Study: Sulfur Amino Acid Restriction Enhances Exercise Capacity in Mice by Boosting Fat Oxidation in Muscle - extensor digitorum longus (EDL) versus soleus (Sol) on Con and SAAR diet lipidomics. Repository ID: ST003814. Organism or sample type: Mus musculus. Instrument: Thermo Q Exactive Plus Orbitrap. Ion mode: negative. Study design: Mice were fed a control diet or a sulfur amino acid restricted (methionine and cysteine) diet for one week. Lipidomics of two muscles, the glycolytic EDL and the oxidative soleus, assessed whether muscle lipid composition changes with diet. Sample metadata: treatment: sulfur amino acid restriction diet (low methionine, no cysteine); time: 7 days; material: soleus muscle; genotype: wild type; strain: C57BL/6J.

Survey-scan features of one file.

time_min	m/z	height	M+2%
6.92	809.418	3.3e5	-
6.92	279.124	2.5e5	-
6.92	355.193	1.9e5	-
6.92	371.187	1.8e5	-
6.92	545.333	1.5e5	-
6.92	338.242	1.3e5	-
6.94	335.187	8.2e5	-
6.94	499.292	3.4e5	-
6.94	422.328	3.3e5	-
6.94	443.302	3.2e5	-
6.94	363.146	3.1e5	-
6.94	469.281	3.0e5	-
6.94	719.387	2.5e5	-
6.94	629.353	1.8e5	-
6.94	845.395	1.6e5	-
6.94	796.404	1.5e5	-
6.94	561.328	1.4e5	-
6.97	347.187	9.9e5	-
6.97	251.129	8.8e5	-
6.97	367.249	8.6e5	-
6.97	321.171	4.7e5	-
6.97	247.134	4.5e5	-
6.97	585.328	1.7e5	-
6.97	617.355	1.5e5	-
6.99	239.165	6.7e5	-
6.99	501.308	3.2e5	-
6.99	515.323	2.3e5	-
6.99	851.428	1.5e5	-
7.01	339.218	5.8e5	-
7.01	365.234	3.9e5	-
7.01	495.297	1.9e5	-
7.01	473.313	1.7e5	-
7.01	499.255	1.2e5	-
7.04	399.276	8.5e5	-
7.04	321.132	7.9e5	-
7.04	307.192	5.7e5	-
7.04	425.291	5.3e5	-
7.04	497.313	3.6e5	-
7.04	361.179	2.0e5	-
7.06	441.286	8.1e5	-
7.06	533.313	2.7e5	-
7.06	495.260	2.5e5	-
7.06	559.349	1.7e5	-
7.08	395.208	4.4e5	-
7.08	535.343	4.1e5	-
7.08	339.146	2.1e5	-
7.08	541.265	1.8e5	-
7.11	279.160	8.0e5	-
7.11	397.260	7.0e5	-
7.13	381.265	5.0e5	-
7.13	261.113	4.7e5	-
7.13	411.276	4.4e5	-
7.13	283.138	3.8e5	-
7.13	629.409	3.6e5	-
7.13	317.176	3.6e5	-
7.13	500.059	3.5e5	-
7.13	389.161	3.4e5	-
7.13	423.276	3.4e5	-
7.13	287.129	3.3e5	-
7.13	835.431	2.4e5	-
7.13	329.153	2.3e5	-
7.13	426.295	1.6e5	-
7.13	587.360	1.6e5	-
7.13	343.260	1.6e5	-
7.13	553.339	1.6e5	-
7.13	689.376	1.5e5	-
7.13	357.172	1.5e5	-
7.13	736.384	1.4e5	-
7.13	377.197	1.3e5	-
7.15	417.226	9.8e5	-
7.15	220.147	8.1e5	-
7.15	235.171	6.4e5	-
7.15	207.103	6.2e5	-
7.15	671.454	5.8e5	-
7.15	309.154	4.2e5	-
7.15	331.249	4.1e5	-
7.15	429.286	3.6e5	-
7.15	347.244	3.5e5	-
7.15	431.221	3.3e5	-
7.15	211.053	3.2e5	-
7.15	705.371	2.9e5	-
7.15	343.155	2.7e5	-
7.15	250.122	2.7e5	-
7.15	207.175	2.6e5	-
7.15	201.150	2.5e5	-
7.15	409.260	2.4e5	-
7.15	330.180	2.2e5	-
7.15	305.140	2.2e5	-
7.15	555.354	2.1e5	-
7.15	535.311	2.1e5	-
7.15	509.312	2.0e5	-
7.15	571.349	1.9e5	-
7.15	523.327	1.7e5	-
7.15	428.301	1.6e5	-
7.15	322.211	1.5e5	-
7.15	515.359	1.5e5	-
7.15	551.359	1.4e5	-
7.15	492.254	1.4e5	-
7.15	724.341	1.3e5	-
7.17	291.161	1.2e6	-
7.17	337.202	8.6e5	-
7.17	501.271	6.3e5	-
7.17	281.140	5.8e5	-
7.17	455.302	4.8e5	-
7.17	591.427	4.8e5	-
7.17	499.328	4.1e5	-
7.17	485.313	3.5e5	-
7.17	481.317	3.4e5	-
7.17	254.119	2.6e5	-
7.17	387.276	2.2e5	-
7.17	569.370	2.1e5	-
7.17	431.209	2.0e5	-
7.17	301.145	1.6e5	-
7.17	436.206	1.5e5	-
7.17	479.301	1.4e5	-
7.17	597.363	1.4e5	-
7.17	613.359	1.4e5	-
7.20	319.192	7.8e5	-
7.20	235.134	5.6e5	-
7.20	289.145	4.7e5	-
7.20	347.151	3.1e5	-
7.20	310.211	2.9e5	-
7.20	541.339	2.5e5	-
7.20	330.237	2.3e5	-
7.20	335.417	2.2e5	-
7.20	361.203	1.9e5	-
7.20	404.150	1.6e5	-
7.22	249.186	6.4e5	-
7.22	367.177	3.6e5	-
7.22	511.328	2.8e5	-
7.22	379.203	2.3e5	-
7.22	239.075	2.2e5	-
7.22	379.157	1.9e5	-
7.22	487.329	1.7e5	-
7.22	557.370	1.6e5	-
7.22	599.380	1.4e5	-
7.24	457.318	3.9e5	-
7.24	387.077	3.6e5	-
7.24	471.333	3.3e5	-
7.24	445.200	2.5e5	-
7.24	495.333	2.3e5	-
7.24	529.338	1.7e5	-
7.24	539.323	1.7e5	-
7.27	469.317	4.6e5	-
7.27	395.280	3.1e5	-
7.27	415.211	2.3e5	-
7.27	467.244	2.2e5	-
7.27	403.177	1.8e5	-
7.27	508.196	1.8e5	-
7.27	575.342	1.2e5	-
7.29	363.114	8.4e5	60
7.29	472.327	2.2e5	-
7.29	494.049	2.1e5	-
7.29	501.344	1.8e5	-
7.29	583.347	1.8e5	-
7.29	267.233	1.5e5	-
7.29	496.046	1.4e5	-
7.31	263.129	3.4e5	-
7.31	369.183	2.2e5	-
7.31	323.169	2.1e5	-
7.31	373.215	1.5e5	-
7.34	343.249	1.1e6	-
7.34	329.270	4.7e5	-
7.34	343.192	4.4e5	-
7.34	617.357	2.9e5	-
7.34	525.344	2.6e5	-
7.34	454.316	2.6e5	-
7.34	401.291	2.2e5	-
7.34	701.333	2.1e5	-
7.34	339.245	2.0e5	-
7.34	407.244	1.9e5	-
7.34	705.408	1.6e5	-
7.34	278.148	1.5e5	-
7.34	537.342	1.3e5	-
7.34	221.118	1.2e5	-
7.36	279.164	1.1e6	-
7.36	573.330	4.2e5	-
7.36	235.098	2.8e5	-
7.36	403.153	2.6e5	-
7.36	467.302	2.5e5	-
7.36	379.109	1.9e5	-
7.38	345.207	1.1e6	-
7.38	357.265	1.1e6	-
7.38	427.307	6.8e5	-
7.38	529.305	4.4e5	-
7.38	450.359	4.1e5	-
7.38	305.176	3.7e5	-
7.38	419.243	2.5e5	-
7.38	539.359	2.5e5	-
7.38	418.230	1.5e5	-
7.38	335.417	1.5e5	-
7.38	335.025	1.4e5	-
7.38	545.333	1.4e5	-
7.38	243.175	1.3e5	-
7.41	413.291	1.1e6	-
7.41	397.227	8.8e5	-
7.41	343.213	7.1e5	-
7.41	441.253	7.1e5	-
7.41	485.279	6.8e5	-
7.41	201.802	4.1e5	-
